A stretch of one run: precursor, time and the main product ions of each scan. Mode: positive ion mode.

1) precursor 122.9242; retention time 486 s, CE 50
strong (>30%): 76.0943 80.0492

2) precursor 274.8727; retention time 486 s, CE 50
strong (>30%): 51.4124 65.1967 114.2486 122.9245 128.4061

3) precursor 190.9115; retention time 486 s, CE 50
strong (>30%): 56.0761 56.1497 56.2766 69.1476 105.9634

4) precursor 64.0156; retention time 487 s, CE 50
strong (>30%): 40.5393 43.9259 45.7243 51.2582

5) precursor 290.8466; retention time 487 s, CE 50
strong (>30%): 53.6221 147.9225 151.6324 160.5725 178.6775

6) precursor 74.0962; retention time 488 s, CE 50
strong (>30%): 74.0963
medium (5-30%): 46.0650

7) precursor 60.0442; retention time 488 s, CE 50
strong (>30%): 43.0177 60.0443
weak (<5%): 42.0337 56.4132

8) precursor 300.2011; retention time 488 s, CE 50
strong (>30%): 63.9978 88.5864 178.5867 182.1354 202.4362

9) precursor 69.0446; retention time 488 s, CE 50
strong (>30%): 69.0446
medium (5-30%): 57.8352 65.2548

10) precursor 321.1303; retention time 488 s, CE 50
strong (>30%): 73.8306 120.9483 174.3347 206.8349 247.0496

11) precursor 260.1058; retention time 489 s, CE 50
strong (>30%): 51.3144 62.5520 132.0704 142.0181 201.0931

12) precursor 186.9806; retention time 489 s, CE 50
strong (>30%): 70.0650
weak (<5%): 44.4605 50.0822 77.8190 88.8231 89.0569 95.5769 99.5535 103.7151 141.1949 166.4923

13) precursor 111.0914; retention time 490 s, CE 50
strong (>30%): 111.0916
medium (5-30%): 70.0651

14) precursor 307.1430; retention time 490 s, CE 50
strong (>30%): 185.0380 187.0533 261.1389
medium (5-30%): 175.0275 187.0290 300.1466

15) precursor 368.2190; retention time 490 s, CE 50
strong (>30%): 72.0174 83.4188 110.0711

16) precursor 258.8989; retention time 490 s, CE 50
strong (>30%): 54.3842 54.4048 54.4168 55.2343 56.7493 112.5514 128.5775 138.6047 162.3676 166.5210 185.0582 210.9155

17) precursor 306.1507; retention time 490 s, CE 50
strong (>30%): 122.4157 215.0855 260.1465

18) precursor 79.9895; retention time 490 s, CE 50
strong (>30%): 40.4317 47.7044 49.7392 59.7820 67.2768 76.5640

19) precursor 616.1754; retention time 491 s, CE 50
strong (>30%): 497.1418 498.1497 557.1613 616.1768
medium (5-30%): 483.1278
weak (<5%): 166.1682 261.8650 468.1069 496.1265

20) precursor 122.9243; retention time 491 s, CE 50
strong (>30%): 76.0942 80.0496
medium (5-30%): 47.8228

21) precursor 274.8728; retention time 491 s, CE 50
strong (>30%): 75.5110 101.5753 122.9246 131.6433 134.3005 134.4412 138.2981

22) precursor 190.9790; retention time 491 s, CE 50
strong (>30%): 49.1364 60.4697 71.4185 79.9197 105.9633 118.7232 121.6267

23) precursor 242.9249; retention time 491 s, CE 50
strong (>30%): 55.0176 55.4870 177.3177

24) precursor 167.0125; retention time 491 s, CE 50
strong (>30%): 43.0441 45.7375 56.1895 58.5803 63.6458 84.9598 107.2353 127.8150

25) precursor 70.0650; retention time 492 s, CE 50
strong (>30%): 70.0649
medium (5-30%): 48.0977

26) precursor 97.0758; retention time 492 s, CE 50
strong (>30%): 97.0759
medium (5-30%): 46.1638

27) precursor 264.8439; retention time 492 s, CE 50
strong (>30%): 50.5443 74.6156 112.8962 155.9719 156.4359

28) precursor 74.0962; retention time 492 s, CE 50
strong (>30%): 74.0963
medium (5-30%): 46.0650

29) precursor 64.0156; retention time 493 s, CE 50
strong (>30%): 41.7077 51.4978

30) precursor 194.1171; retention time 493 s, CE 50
strong (>30%): 135.0441 194.1172
medium (5-30%): 58.0653 59.0276 107.0492

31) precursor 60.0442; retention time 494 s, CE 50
strong (>30%): 43.0178 60.0443
weak (<5%): 42.0337

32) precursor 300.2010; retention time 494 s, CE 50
strong (>30%): 94.7427 99.5591 111.5920 117.3195

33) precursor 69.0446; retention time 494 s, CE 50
strong (>30%): 69.0446
medium (5-30%): 55.2874

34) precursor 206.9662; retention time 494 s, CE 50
strong (>30%): 76.2952 93.6572

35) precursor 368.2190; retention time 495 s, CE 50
strong (>30%): 70.0309 77.0715 91.4585 96.5342 163.2451 240.1484

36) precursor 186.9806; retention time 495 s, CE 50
strong (>30%): 70.0650
medium (5-30%): 119.9751
weak (<5%): 126.8322 143.9114 159.1998

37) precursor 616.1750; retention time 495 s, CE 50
strong (>30%): 497.1424 498.1489 557.1633 616.1767
medium (5-30%): 468.1058 482.1178 483.1258 496.1349
weak (<5%): 97.9071 280.3198 434.4462 475.4695 481.1120

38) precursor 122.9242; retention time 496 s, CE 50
strong (>30%): 76.0942 80.0495
medium (5-30%): 96.0450

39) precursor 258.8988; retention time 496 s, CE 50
strong (>30%): 58.5110 65.6746 67.0895 69.9875 97.3911 98.7540 115.5405 183.0432

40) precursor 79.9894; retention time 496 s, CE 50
strong (>30%): 42.6858 44.8903 51.8120 58.3447 64.9512

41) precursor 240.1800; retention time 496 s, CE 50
strong (>30%): 63.8835 157.9222

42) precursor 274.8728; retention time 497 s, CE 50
strong (>30%): 51.2691 69.1730 76.4339 83.1018 85.9000 130.1181 199.2593 247.6604

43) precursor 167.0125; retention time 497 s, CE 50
strong (>30%): 62.9921 84.9594 123.0937 159.8056

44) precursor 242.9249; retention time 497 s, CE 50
strong (>30%): 81.0858 109.2712 131.7775

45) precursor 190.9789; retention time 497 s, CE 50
strong (>30%): 67.6417 76.6732 102.4945 105.9631

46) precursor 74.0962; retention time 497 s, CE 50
strong (>30%): 74.0963
medium (5-30%): 46.0650

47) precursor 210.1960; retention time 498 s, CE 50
strong (>30%): 66.9929 117.9264 175.0116

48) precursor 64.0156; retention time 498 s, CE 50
strong (>30%): 43.8639 44.9341

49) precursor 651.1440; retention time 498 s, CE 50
strong (>30%): 127.1269 259.2451 390.1975 497.1411 498.1500 557.1654 615.1674

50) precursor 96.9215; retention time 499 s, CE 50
strong (>30%): 40.3844 45.1095 50.4733 59.4952 84.7929

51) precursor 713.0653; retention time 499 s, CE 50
strong (>30%): 74.9402 179.0398 228.2489 254.3208

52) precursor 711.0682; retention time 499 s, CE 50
strong (>30%): 94.3730 128.2077 138.3100 146.8586 380.8907 550.3685

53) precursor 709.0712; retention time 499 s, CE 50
strong (>30%): 95.2874 131.1046 146.7120 158.6043 184.3096 366.0641

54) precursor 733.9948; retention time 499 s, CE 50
strong (>30%): 178.2399 228.4213 295.5672 387.7947

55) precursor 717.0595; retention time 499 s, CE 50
strong (>30%): 221.8016 412.4691 630.4072 673.4979

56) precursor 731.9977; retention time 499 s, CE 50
strong (>30%): 247.8806 250.8721 313.7822 486.4926 514.4902 600.7236 601.8470 635.7578

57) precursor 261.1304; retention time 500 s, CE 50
strong (>30%): 84.0442 86.0964 128.2749 149.5011

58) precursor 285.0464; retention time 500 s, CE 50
strong (>30%): 51.3690 52.0055 57.4260 94.6572 100.6830 115.2045

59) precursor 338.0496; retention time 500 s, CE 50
strong (>30%): 73.1125 87.4407 94.4257 101.7837 125.6401 188.7826 233.0253 235.6608 239.9819

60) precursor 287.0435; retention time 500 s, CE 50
strong (>30%): 54.5321 55.2970 62.2681 72.0373 95.0948 97.3912 98.4050 157.9103

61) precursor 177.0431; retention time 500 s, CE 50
strong (>30%): 47.6477 50.4479 96.1190 123.0986 134.1086

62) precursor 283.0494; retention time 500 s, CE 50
strong (>30%): 102.0111 117.9220 135.9024 159.1111 162.9521 242.2974

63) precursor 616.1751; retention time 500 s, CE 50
strong (>30%): 497.1403 498.1519 557.1629 616.1749
medium (5-30%): 86.0535 108.0341 359.4287

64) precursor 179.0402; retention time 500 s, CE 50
strong (>30%): 61.2370 77.0625 86.9961 94.6693 100.1087

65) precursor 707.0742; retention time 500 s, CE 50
strong (>30%): 87.1873 90.8674 409.3078

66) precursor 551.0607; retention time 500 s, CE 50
strong (>30%): 66.5996 91.9652 106.8957 133.4622 148.9796

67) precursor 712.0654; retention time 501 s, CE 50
strong (>30%): 77.7096 120.3004 314.1283

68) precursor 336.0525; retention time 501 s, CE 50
strong (>30%): 51.7606 57.3585 60.5754 72.4031 82.8760 96.6811 111.8834 143.7943 145.3757 184.9137 199.4010 233.6800

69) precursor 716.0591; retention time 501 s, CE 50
strong (>30%): 84.7526 94.5622 102.0316 135.0548 175.4907 228.4316

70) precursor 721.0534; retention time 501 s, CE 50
strong (>30%): 163.9541 177.0540 333.9608 466.2306 530.3621

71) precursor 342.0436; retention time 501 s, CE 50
strong (>30%): 50.7395 89.9951 181.7004 309.3203

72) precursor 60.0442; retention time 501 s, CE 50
strong (>30%): 43.0178 60.0443

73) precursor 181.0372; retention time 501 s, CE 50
strong (>30%): 45.7211 55.1964 119.3689 125.8966 148.7687 160.4981 165.1190

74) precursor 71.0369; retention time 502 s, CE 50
strong (>30%): 43.7170 48.2012

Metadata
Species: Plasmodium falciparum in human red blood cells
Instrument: Thermo Orbitrap Exploris 240
Material: red blood cells
Health: infected
Treatment: vehicle (DMSO)
Time: 12 h
Strain: PfD7-GFP
Run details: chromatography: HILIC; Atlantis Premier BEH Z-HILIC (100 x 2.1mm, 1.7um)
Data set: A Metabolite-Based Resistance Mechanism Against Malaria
